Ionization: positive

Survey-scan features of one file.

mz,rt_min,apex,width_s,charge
209.152,14.15,1.2e1,4,-
115.968,14.16,2.4e1,5,-
195.131,14.16,1.4e1,5,-
332.149,14.16,3.6e1,4,-
109.100,14.16,1.6e1,3,-
611.368,14.16,1.3e1,4,-
422.384,14.16,1.3e1,7,-
634.624,14.18,1.3e1,4,-
182.963,14.19,4.7e1,7,-
241.885,14.20,2.5e1,4,-
137.965,14.20,1.3e1,8,-
526.427,14.21,2.1e1,7,-
138.975,14.21,1.5e1,8,-
101.012,14.21,1.5e1,8,-
178.989,14.21,1.2e1,5,-
140.994,14.23,5.0e1,8,-
223.989,14.23,3.3e1,22,-
711.471,14.23,2.0e1,4,-
501.389,14.23,1.4e1,4,-
144.983,14.24,1.2e1,5,-
531.398,14.25,3.8e1,5,1
245.883,14.25,2.9e1,10,-
733.449,14.25,1.4e1,4,-
538.537,14.25,1.2e1,5,-
482.412,14.26,1.6e1,4,-
158.962,14.26,1.6e1,4,-
620.627,14.26,1.2e1,3,-
143.961,14.27,6.8e1,15,-
352.327,14.27,3.4e1,4,-
245.887,14.27,2.7e1,5,-
256.917,14.27,1.7e1,4,-
117.963,14.27,1.5e1,12,-
114.014,14.27,1.3e1,3,-
101.507,14.28,1.6e1,12,-
570.459,14.28,1.3e1,4,-
337.281,14.30,3.2e1,5,-
263.237,14.30,2.7e1,4,-
355.290,14.30,2.4e1,4,-
156.993,14.30,1.3e1,4,-
101.007,14.31,1.6e1,4,-
182.970,14.32,5.5e1,4,-
617.423,14.32,2.8e1,3,-
100.012,14.32,2.5e1,18,-
526.425,14.32,2.1e1,3,-
165.993,14.32,1.9e1,6,-
496.406,14.33,1.2e1,4,-
506.463,14.33,1.2e1,4,-
113.965,14.33,1.9e1,6,-
243.887,14.34,6.1e1,20,-
142.992,14.35,2.5e1,12,-
520.463,14.36,1.3e1,6,-
466.425,14.37,2.4e1,4,-
408.377,14.37,1.4e1,4,-
618.587,14.38,1.4e1,5,-
140.995,14.38,5.1e1,18,-
270.597,14.38,1.7e1,4,-
284.914,14.39,2.8e1,4,-
101.011,14.40,1.3e1,3,-
422.379,14.41,2.3e1,5,-
290.617,14.41,1.8e1,4,-
620.611,14.41,1.5e1,3,-
337.273,14.41,1.4e1,5,-
182.965,14.42,5.1e1,8,-
186.981,14.42,3.7e1,7,-
165.987,14.42,2.2e1,4,-
685.127,14.44,1.7e1,4,-
112.518,14.44,4.2e1,27,-
270.593,14.44,3.5e1,5,-
492.452,14.44,1.6e1,5,-
578.193,14.45,2.8e1,4,-
145.954,14.46,2.5e1,6,-
590.565,14.46,1.4e1,3,-
520.486,14.46,1.3e1,5,-
542.183,14.47,1.9e1,5,-
114.016,14.47,1.3e1,13,-
369.182,14.49,2.5e1,3,-
502.207,14.49,1.7e1,4,-
484.472,14.49,1.2e1,5,-
687.131,14.49,1.3e1,10,-
540.569,14.50,1.4e1,3,-
100.015,14.51,1.9e1,6,-
482.478,14.51,1.5e1,3,-
550.515,14.51,1.4e1,5,-
578.201,14.52,3.8e1,4,-
241.881,14.52,2.2e1,5,-
1022.456,14.52,1.5e1,3,1
538.536,14.53,1.7e1,6,-
284.915,14.55,2.7e1,12,-
506.255,14.56,3.9e1,4,-
1021.465,14.56,2.8e1,7,-
433.239,14.56,2.7e1,8,-
538.523,14.56,1.5e1,8,-
115.965,14.57,3.0e1,24,-
269.094,14.57,2.5e1,4,-
606.599,14.58,2.0e1,5,-
494.461,14.58,1.7e1,7,-
543.193,14.58,1.7e1,4,-
291.108,14.58,1.6e1,8,-
244.890,14.58,1.5e1,3,-
526.433,14.58,1.3e1,5,-
537.191,14.59,3.8e1,5,-
538.179,14.59,2.0e1,5,-
182.964,14.60,5.4e1,17,-
113.969,14.60,1.5e1,4,-
137.963,14.60,1.3e1,8,-
1019.474,14.60,1.3e1,5,-
512.723,14.60,1.3e1,6,-
506.262,14.60,4.5e1,3,-
564.543,14.60,1.8e1,6,-
967.542,14.60,1.6e1,6,-
286.900,14.60,1.4e1,5,-
522.504,14.61,1.9e1,5,-
613.225,14.61,1.3e1,5,-
578.204,14.62,3.4e1,5,-
506.468,14.62,1.6e1,7,-
138.974,14.62,1.5e1,3,-
521.238,14.62,1.4e1,5,-
639.122,14.63,3.3e1,3,-
480.456,14.63,1.6e1,5,-
503.213,14.63,1.5e1,3,-
101.073,14.64,3.1e1,12,-
511.727,14.64,1.8e1,6,-
272.103,14.64,1.3e1,4,-
352.321,14.65,4.6e1,3,-
321.196,14.65,2.1e1,4,-
644.617,14.65,1.3e1,5,-
290.611,14.66,4.9e1,19,-
966.535,14.66,4.0e1,5,-
145.957,14.66,3.0e1,14,-
588.252,14.66,5.2e1,4,-
101.010,14.66,1.4e1,15,-
438.388,14.66,1.3e1,6,-
724.376,14.67,6.7e1,4,-
388.139,14.67,4.7e1,4,-
589.242,14.67,4.2e1,3,-
360.115,14.67,2.4e1,3,-
1102.580,14.67,1.6e1,4,-
880.189,14.67,1.5e1,3,-
636.292,14.68,5.9e1,3,-
367.623,14.68,5.8e1,4,2
725.369,14.68,2.7e1,3,-
675.271,14.68,1.8e1,4,-
1021.456,14.69,3.9e1,15,1
685.124,14.69,3.3e1,9,-
987.514,14.69,2.9e1,5,-
731.448,14.69,2.1e1,5,-
290.606,14.70,5.0e1,6,-
528.336,14.70,1.8e1,3,-
726.469,14.70,1.4e1,5,-
502.221,14.71,3.8e1,14,-
542.189,14.71,3.5e1,7,-
291.609,14.71,3.1e1,11,-
538.192,14.71,2.3e1,2,-
620.609,14.71,2.2e1,6,-
948.521,14.71,1.8e1,3,-
270.599,14.72,5.2e1,7,-
580.207,14.72,2.0e1,6,-
508.480,14.72,1.7e1,12,-
291.113,14.72,1.7e1,7,-
512.508,14.72,1.3e1,9,-
433.233,14.73,2.9e1,3,-
947.526,14.73,2.3e1,3,-
511.233,14.74,3.3e1,6,2
578.197,14.74,3.0e1,4,-
512.739,14.74,2.0e1,5,-
543.192,14.75,3.3e1,7,-
1023.457,14.75,2.9e1,5,-
494.464,14.75,2.4e1,5,-
506.465,14.75,2.1e1,5,-
537.513,14.75,1.8e1,5,-
636.632,14.75,1.7e1,5,-
582.598,14.75,1.6e1,8,-
313.906,14.75,1.4e1,5,-
674.660,14.75,1.2e1,5,-
302.977,14.76,5.4e1,5,-
686.130,14.76,1.6e1,3,-
534.510,14.76,2.4e1,3,-
492.458,14.76,2.0e1,5,-
484.284,14.76,1.6e1,3,-
535.504,14.76,1.3e1,5,-
660.642,14.76,1.2e1,4,-
503.222,14.77,2.1e1,3,-
536.507,14.78,2.7e1,4,-
579.194,14.78,1.6e1,7,-
570.470,14.78,1.4e1,5,-
284.915,14.79,3.9e1,6,-
967.547,14.79,3.0e1,4,-
966.541,14.79,2.5e1,5,-
564.563,14.79,2.4e1,4,-
646.630,14.79,1.7e1,10,-
586.515,14.79,1.2e1,6,-
112.519,14.80,3.8e1,18,-
639.123,14.80,3.6e1,5,-
608.611,14.80,2.8e1,4,-
117.964,14.80,1.5e1,6,-
354.335,14.81,5.0e1,4,-
314.275,14.81,3.8e1,6,-
552.544,14.81,2.6e1,6,-
498.510,14.81,1.3e1,6,-
182.188,14.81,1.3e1,4,-
433.236,14.82,3.5e1,6,-
510.502,14.82,2.8e1,2,-
576.543,14.82,1.4e1,3,-
525.515,14.82,1.2e1,2,-
271.096,14.82,6.7e1,6,-
568.584,14.82,1.7e1,4,-
485.291,14.83,3.7e1,5,-
562.540,14.83,2.3e1,4,-
632.623,14.83,1.9e1,9,-
483.265,14.84,3.2e1,4,-
101.070,14.84,3.2e1,10,-
506.477,14.84,2.6e1,6,-
115.964,14.84,2.6e1,6,-
165.990,14.84,2.5e1,15,-
542.204,14.85,4.5e1,7,-
506.258,14.85,3.5e1,4,-
532.477,14.85,2.2e1,4,-
137.965,14.85,2.1e1,10,-
590.563,14.85,2.0e1,4,-
501.381,14.85,1.6e1,4,-
182.184,14.85,1.4e1,5,-
543.197,14.86,4.3e1,6,-
522.505,14.86,2.2e1,5,-
113.962,14.86,1.9e1,5,-
286.914,14.86,1.8e1,4,-
616.583,14.86,1.6e1,6,-
100.013,14.87,3.4e1,9,-
622.615,14.87,2.6e1,5,-
578.566,14.87,2.4e1,10,-
560.511,14.87,1.9e1,5,-
314.281,14.87,4.9e1,5,-
453.780,14.87,2.1e1,4,-
265.254,14.87,2.1e1,6,-
523.500,14.87,2.0e1,3,-
1025.475,14.87,1.9e1,7,-
145.955,14.88,3.9e1,10,-
606.597,14.88,2.8e1,4,-
593.597,14.88,1.6e1,5,-
504.453,14.88,1.3e1,4,-
117.957,14.88,1.2e1,8,-
715.192,14.88,1.2e1,5,-
537.522,14.88,1.2e1,12,-
141.987,14.89,5.3e1,4,-
630.601,14.89,2.0e1,3,-
588.538,14.89,1.8e1,4,-
521.496,14.89,1.4e1,4,-
689.131,14.89,1.3e1,5,-
530.464,14.89,1.3e1,6,-
608.609,14.90,2.4e1,4,-
578.201,14.90,2.3e1,7,-
637.632,14.90,1.6e1,4,-
965.544,14.90,1.4e1,3,-
485.281,14.91,5.1e1,5,-
532.488,14.91,2.6e1,9,-
648.642,14.91,2.2e1,4,-
154.969,14.91,1.3e1,4,-
245.879,14.92,4.5e1,8,-
538.528,14.92,2.6e1,4,-
357.264,14.92,1.2e1,5,-
641.126,14.93,3.6e1,6,-
115.964,14.93,3.3e1,4,-
508.486,14.93,3.2e1,6,-
145.959,14.93,2.9e1,3,-
364.350,14.93,1.5e1,4,-
481.442,14.93,1.3e1,7,-
448.261,14.93,5.4e1,3,-
304.970,14.93,2.1e1,4,-
630.589,14.93,1.9e1,6,-
581.594,14.93,1.6e1,7,-
650.652,14.93,1.6e1,6,-
584.609,14.93,1.2e1,2,-
520.482,14.94,3.2e1,8,-
271.099,14.94,3.2e1,6,-
639.124,14.94,3.0e1,5,-
286.912,14.94,2.5e1,4,-
540.552,14.94,1.9e1,4,-
158.964,14.94,1.4e1,5,-
610.626,14.95,2.4e1,5,-
618.591,14.95,2.3e1,5,-
1024.464,14.95,1.2e1,4,-
284.914,14.96,4.9e1,10,-
115.968,14.96,4.4e1,3,-
542.212,14.96,3.6e1,5,-
244.890,14.96,2.6e1,5,-
537.197,14.96,2.5e1,7,-
138.977,14.96,2.4e1,7,-
678.682,14.96,1.9e1,5,-
284.909,14.97,4.7e1,4,-
186.979,14.97,4.6e1,6,-
534.508,14.98,3.2e1,8,-
506.476,14.98,3.0e1,4,-
101.012,14.98,2.9e1,6,-
566.574,14.98,2.8e1,4,-
507.485,14.98,1.6e1,5,-
616.570,14.98,1.6e1,8,-
536.515,14.98,3.7e1,10,-
522.507,14.98,3.2e1,4,-
548.514,14.98,2.5e1,6,-
117.958,14.98,1.8e1,4,-
244.885,14.99,2.2e1,7,-
470.466,14.99,1.4e1,4,-
302.976,15.00,4.6e1,24,-
270.094,15.00,3.9e1,7,-
510.504,15.00,3.0e1,9,-
618.601,15.00,2.9e1,10,-
566.560,15.00,2.9e1,4,-
335.173,15.00,2.8e1,4,-
291.621,15.00,2.2e1,3,-
639.665,15.00,1.6e1,2,-
486.292,15.00,1.3e1,4,-
543.203,15.01,4.8e1,8,-
518.471,15.01,2.8e1,5,-
641.112,15.01,2.7e1,5,-
927.259,15.01,1.6e1,7,-
468.269,15.01,1.5e1,4,-
508.268,15.02,2.9e1,7,-
114.017,15.02,2.7e1,10,-
632.615,15.02,2.1e1,4,-
355.339,15.03,3.6e1,4,-
399.397,15.03,3.2e1,6,1
338.342,15.03,2.2e1,4,-
604.586,15.04,2.1e1,6,-
600.529,15.04,1.8e1,5,-
567.554,15.04,1.6e1,3,-
453.787,15.05,3.3e1,9,-
413.338,15.05,2.1e1,3,-
246.876,15.05,2.0e1,4,-
111.275,15.05,1.4e1,5,-
285.909,15.05,1.2e1,7,-
241.891,15.06,3.3e1,6,-
546.498,15.06,2.9e1,3,-
156.992,15.06,2.5e1,8,-
641.123,15.06,2.1e1,4,-
639.114,15.06,2.0e1,5,-
569.565,15.06,1.4e1,6,-
690.690,15.06,1.2e1,6,-
145.954,15.07,4.7e1,9,-
508.492,15.07,4.1e1,10,-
542.211,15.07,3.1e1,3,-
636.640,15.07,2.8e1,7,-
577.534,15.07,1.7e1,3,-
539.541,15.07,1.5e1,10,-
115.966,15.08,5.9e1,11,-
146.983,15.08,2.9e1,5,-
506.470,15.08,2.8e1,5,-
578.553,15.08,2.8e1,3,-
538.193,15.08,1.6e1,5,-
470.466,15.08,1.6e1,4,-
596.617,15.09,3.2e1,4,-
620.616,15.09,3.0e1,4,-
256.914,15.09,2.7e1,5,-
561.502,15.09,2.0e1,5,-
101.969,15.09,1.3e1,5,-
562.531,15.09,4.6e1,13,-
532.482,15.09,2.4e1,2,-
484.491,15.09,2.1e1,6,-
660.638,15.09,1.9e1,7,-
578.198,15.09,1.4e1,5,-
482.461,15.10,3.0e1,9,-
494.805,15.10,2.5e1,4,-
555.566,15.10,1.8e1,5,-
544.226,15.10,1.7e1,6,-
643.127,15.10,1.4e1,6,-
224.986,15.10,1.2e1,4,-
147.944,15.10,1.2e1,5,-
284.916,15.11,5.6e1,3,-
447.249,15.11,5.2e1,4,-
538.541,15.11,4.8e1,6,-
534.494,15.11,3.7e1,5,-
549.525,15.11,1.4e1,4,-
449.262,15.12,3.6e1,6,-
178.993,15.12,1.9e1,8,-
103.958,15.12,1.9e1,10,-
492.461,15.12,1.8e1,12,-
595.607,15.12,1.6e1,5,-
385.299,15.12,1.2e1,7,-
101.508,15.13,5.1e1,39,-
485.291,15.13,4.6e1,13,-
658.613,15.13,2.2e1,3,-
572.531,15.13,2.2e1,4,-
492.447,15.13,2.0e1,10,-
124.964,15.13,1.7e1,7,-
467.270,15.14,4.5e1,4,-
608.605,15.14,4.5e1,6,-
552.541,15.14,4.1e1,7,-
512.501,15.14,2.9e1,4,-
644.606,15.14,1.8e1,10,-
617.581,15.14,1.3e1,5,-
314.281,15.15,6.1e1,10,-
453.780,15.15,4.8e1,8,-
550.536,15.15,4.0e1,8,-
548.517,15.15,3.7e1,6,-
602.576,15.15,2.5e1,4,-
313.915,15.15,2.3e1,7,-
593.594,15.15,2.1e1,4,-
102.086,15.15,1.5e1,7,-
245.882,15.15,5.5e1,8,-
594.598,15.15,3.5e1,5,-
540.552,15.15,3.0e1,3,-
632.625,15.15,2.9e1,5,-
